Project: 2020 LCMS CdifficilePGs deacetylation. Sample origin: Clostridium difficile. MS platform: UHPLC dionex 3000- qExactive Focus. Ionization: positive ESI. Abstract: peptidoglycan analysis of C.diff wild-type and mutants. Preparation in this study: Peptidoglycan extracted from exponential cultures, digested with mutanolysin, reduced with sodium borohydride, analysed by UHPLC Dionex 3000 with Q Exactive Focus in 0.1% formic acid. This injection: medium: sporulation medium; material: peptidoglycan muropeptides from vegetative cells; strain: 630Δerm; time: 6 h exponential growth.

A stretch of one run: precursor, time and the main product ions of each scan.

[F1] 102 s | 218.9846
172.952 / 999
190.963 / 289
154.941 / 256
179.991 / 211
195.968 / 174
205.159 / 105
198.001 / 74
136.931 / 74
193.159 / 61
90.977 / 59
180.065 / 48
111.081 / 46
165.091 / 41
175.148 / 38
203.143 / 37
177.958 / 37
213.979 / 31
153.091 / 25
175.028 / 25
152.070 / 24
121.065 / 23
57.071 / 20

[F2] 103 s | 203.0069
90.977 / 999
179.991 / 592
198.001 / 216
181.988 / 126
180.992 / 122
126.055 / 60
186.912 / 50
199.998 / 43
199.002 / 41
156.975 / 41
138.055 / 39
161.980 / 32
174.985 / 22

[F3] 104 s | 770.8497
226.951 / 999
362.926 / 165
90.977 / 140
158.964 / 103
294.939 / 66
227.954 / 51
430.911 / 32

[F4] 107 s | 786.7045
590.752 / 999
634.698 / 962
652.708 / 844
142.948 / 658
550.758 / 392
572.745 / 384
532.750 / 300
164.930 / 197
670.711 / 166
594.712 / 159
554.732 / 131
568.770 / 71
603.720 / 70
636.700 / 57
612.715 / 57
606.324 / 43
431.685 / 41
654.707 / 39
249.118 / 36
97.896 / 36
90.036 / 30

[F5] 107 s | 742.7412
528.778 / 999
510.768 / 607
546.788 / 364
426.829 / 212
408.820 / 134
448.811 / 106
492.757 / 68
530.779 / 55
488.788 / 47
390.806 / 42
506.797 / 37
386.836 / 35
430.801 / 31
404.846 / 30
548.789 / 28
164.931 / 23

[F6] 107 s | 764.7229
550.759 / 999
532.749 / 625
142.948 / 336
568.770 / 329
528.780 / 283
612.716 / 253
510.768 / 195
630.727 / 184
164.930 / 129
594.702 / 73
448.811 / 62
552.763 / 57
648.734 / 34
408.818 / 30
546.792 / 30
430.802 / 27
541.754 / 25
426.826 / 24
492.756 / 21

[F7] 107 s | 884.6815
652.708 / 999
590.752 / 828
670.718 / 701
634.698 / 489
142.948 / 395
572.741 / 229
550.759 / 194
688.731 / 189
612.722 / 165
603.720 / 156
621.728 / 114
164.930 / 114
568.768 / 105
630.727 / 75
532.748 / 43
643.700 / 41
661.707 / 31
732.674 / 29
654.714 / 27
554.730 / 25
594.717 / 24
714.672 / 24

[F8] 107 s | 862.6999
550.759 / 999
568.769 / 908
630.725 / 476
532.748 / 276
612.716 / 273
142.948 / 244
648.735 / 239
528.778 / 224
546.785 / 112
510.768 / 102
666.744 / 97
559.761 / 65
570.771 / 33
590.740 / 30
426.830 / 29
569.761 / 27
552.767 / 23
608.745 / 23
164.930 / 22
632.737 / 21

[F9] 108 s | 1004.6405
674.690 / 999
692.700 / 942
710.712 / 684
754.656 / 367
772.666 / 254
683.693 / 204
736.647 / 159
656.682 / 123
652.708 / 122
590.751 / 111
790.669 / 96
670.717 / 91
701.699 / 80
714.671 / 80
723.676 / 70
705.663 / 66
142.949 / 63
712.712 / 61
634.696 / 57
665.685 / 32
694.696 / 31
643.702 / 29

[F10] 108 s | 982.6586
670.719 / 999
652.708 / 764
688.729 / 581
590.752 / 549
621.730 / 206
634.697 / 190
630.733 / 179
612.723 / 115
142.948 / 95
661.708 / 93
568.771 / 91
750.688 / 71
732.671 / 69
768.689 / 61
643.701 / 52
672.721 / 50
572.743 / 50
550.757 / 50
603.719 / 44
639.737 / 40
653.707 / 36
652.819 / 25

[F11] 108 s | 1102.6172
710.710 / 999
692.700 / 667
674.690 / 420
772.666 / 388
790.677 / 328
754.655 / 297
808.686 / 201
701.706 / 190
723.678 / 115
741.693 / 105
732.682 / 103
683.694 / 96
714.671 / 76
736.644 / 69
750.688 / 66
670.715 / 66
712.711 / 60
652.706 / 56
656.676 / 41
693.697 / 36
688.721 / 35
590.750 / 31

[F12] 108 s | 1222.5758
812.659 / 999
830.669 / 749
794.649 / 638
732.693 / 404
776.637 / 226
763.672 / 150
785.642 / 141
772.675 / 134
874.615 / 120
892.623 / 118
714.679 / 117
803.657 / 112
754.668 / 101
910.640 / 84
821.666 / 76
856.609 / 57
928.646 / 55
832.675 / 55
745.663 / 53
814.661 / 50
710.709 / 48
834.623 / 44

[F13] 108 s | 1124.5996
794.649 / 999
812.659 / 773
732.693 / 714
776.638 / 548
830.669 / 371
714.682 / 266
763.671 / 219
754.665 / 214
785.642 / 175
803.650 / 136
772.670 / 134
745.660 / 130
736.652 / 95
856.609 / 89
710.706 / 78
874.608 / 73
696.667 / 67
674.688 / 62
692.699 / 60
814.654 / 56
892.618 / 53
786.641 / 48

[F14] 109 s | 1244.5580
834.641 / 999
852.652 / 765
816.631 / 636
914.607 / 566
896.596 / 463
932.618 / 347
798.620 / 230
865.617 / 219
878.584 / 212
856.611 / 211
825.637 / 195
847.606 / 156
874.622 / 135
950.629 / 131
843.646 / 101
883.622 / 80
794.642 / 73
807.626 / 71
838.598 / 58
812.653 / 56
732.690 / 56
836.638 / 52

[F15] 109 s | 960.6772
568.770 / 999
648.737 / 619
550.759 / 541
666.746 / 497
630.726 / 490
612.715 / 152
546.787 / 100
528.778 / 95
532.749 / 94
142.948 / 89
559.766 / 81
599.746 / 78
608.748 / 55
570.768 / 52
590.737 / 47
510.769 / 41
668.744 / 22

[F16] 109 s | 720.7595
426.829 / 999
506.795 / 683
488.786 / 394
404.849 / 385
524.804 / 317
408.819 / 294
386.837 / 283
470.775 / 113
284.889 / 97
426.888 / 41
508.794 / 28

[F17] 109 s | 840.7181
528.778 / 999
546.788 / 986
510.767 / 233
426.829 / 89
530.779 / 54
408.818 / 31
506.796 / 30
142.948 / 30
448.811 / 28
548.791 / 27
524.802 / 26
488.786 / 24

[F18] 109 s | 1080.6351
688.729 / 999
670.718 / 959
652.708 / 388
590.752 / 282
630.733 / 159
661.714 / 120
639.742 / 118
750.683 / 118
768.691 / 107
679.726 / 101
621.730 / 100
786.704 / 91
690.727 / 73
732.676 / 65
634.697 / 49
612.722 / 45
672.718 / 40
689.727 / 40
568.767 / 35
671.715 / 29
142.948 / 26

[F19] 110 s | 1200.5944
710.711 / 999
808.688 / 697
790.677 / 692
692.700 / 448
772.666 / 393
750.693 / 202
741.687 / 198
754.656 / 171
674.689 / 160
732.682 / 155
701.706 / 151
723.679 / 106
759.694 / 83
683.694 / 63
712.716 / 52
792.680 / 44
810.692 / 42
714.663 / 39
670.712 / 38
781.664 / 35
711.706 / 34
652.710 / 31

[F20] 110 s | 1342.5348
852.652 / 999
932.617 / 918
914.606 / 900
834.641 / 881
950.629 / 509
896.596 / 474
816.630 / 352
874.624 / 304
865.620 / 302
883.628 / 259
856.613 / 230
825.635 / 151
892.639 / 142
798.622 / 134
878.586 / 118
843.639 / 106
812.656 / 63
905.590 / 61
934.619 / 56
901.635 / 53
854.650 / 51
866.614 / 51

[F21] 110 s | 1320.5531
830.670 / 999
812.659 / 804
794.649 / 373
910.636 / 229
732.693 / 223
928.648 / 184
892.626 / 164
803.653 / 149
821.666 / 130
874.618 / 93
772.676 / 91
776.635 / 78
763.672 / 76
832.672 / 66
781.678 / 57
714.685 / 50
852.642 / 49
861.647 / 47
754.667 / 46
785.645 / 45
813.659 / 43
843.639 / 39

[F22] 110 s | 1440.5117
932.618 / 999
950.629 / 918
852.652 / 730
914.607 / 589
834.642 / 411
883.628 / 284
892.636 / 223
896.595 / 221
874.626 / 172
816.630 / 140
865.619 / 123
923.611 / 111
843.644 / 99
901.636 / 88
1012.587 / 74
1030.594 / 72
856.614 / 67
952.631 / 63
905.594 / 60
878.588 / 54
934.622 / 52
825.636 / 51

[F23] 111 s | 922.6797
142.948 / 999
610.739 / 791
601.734 / 718
570.755 / 466
592.728 / 443
619.745 / 435
561.751 / 399
579.762 / 271
164.930 / 166
552.744 / 153
628.746 / 125
583.722 / 115
602.733 / 107
641.716 / 105
650.719 / 103
632.713 / 97
262.907 / 49
620.746 / 44
623.703 / 43
559.767 / 36
514.779 / 31
571.757 / 28

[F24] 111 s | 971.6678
610.739 / 999
619.744 / 800
601.735 / 729
142.948 / 686
570.757 / 552
628.751 / 395
579.760 / 328
561.753 / 315
592.728 / 304
650.721 / 200
641.720 / 181
632.713 / 147
583.724 / 125
552.745 / 101
611.739 / 100
164.930 / 98
659.726 / 96
620.746 / 96
668.737 / 83
262.908 / 36
593.731 / 34
580.766 / 32

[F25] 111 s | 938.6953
546.789 / 999
528.778 / 478
644.764 / 106
626.753 / 84
510.766 / 61
548.794 / 48
608.748 / 43
524.807 / 28
426.830 / 23

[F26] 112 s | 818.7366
524.806 / 999
506.796 / 908
426.829 / 791
404.847 / 268
488.787 / 242
386.836 / 128
408.819 / 110
526.810 / 44
142.948 / 37
508.802 / 27
164.930 / 23

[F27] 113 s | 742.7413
528.778 / 999
510.767 / 641
546.787 / 340
426.829 / 178
448.812 / 137
408.819 / 118
492.757 / 66
142.948 / 53
506.795 / 47
390.809 / 26
530.779 / 26
430.801 / 22
590.733 / 21

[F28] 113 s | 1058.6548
666.747 / 999
648.737 / 692
568.770 / 635
630.725 / 314
550.761 / 175
751.654 / 104
612.713 / 58
668.749 / 54
546.788 / 53
808.638 / 51
970.541 / 45
650.736 / 39
528.776 / 38
751.146 / 35
532.752 / 33
568.859 / 22
570.771 / 22
608.750 / 22

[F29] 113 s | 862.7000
550.759 / 999
568.770 / 842
630.726 / 528
612.716 / 398
648.736 / 325
532.749 / 314
528.777 / 276
546.787 / 88
666.744 / 67
510.767 / 53
792.690 / 46
290.966 / 43
243.281 / 41
108.118 / 39
367.406 / 39
104.028 / 37
61.907 / 36

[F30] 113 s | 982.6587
670.719 / 999
652.707 / 651
688.729 / 622
590.751 / 573
634.699 / 139
769.710 / 114
734.667 / 94
750.679 / 92
733.662 / 87
572.738 / 80
702.686 / 70
770.715 / 64
735.170 / 46
550.759 / 41
703.691 / 41
568.770 / 39
732.671 / 38
702.187 / 36
768.702 / 31
786.698 / 31
704.185 / 29
654.715 / 28
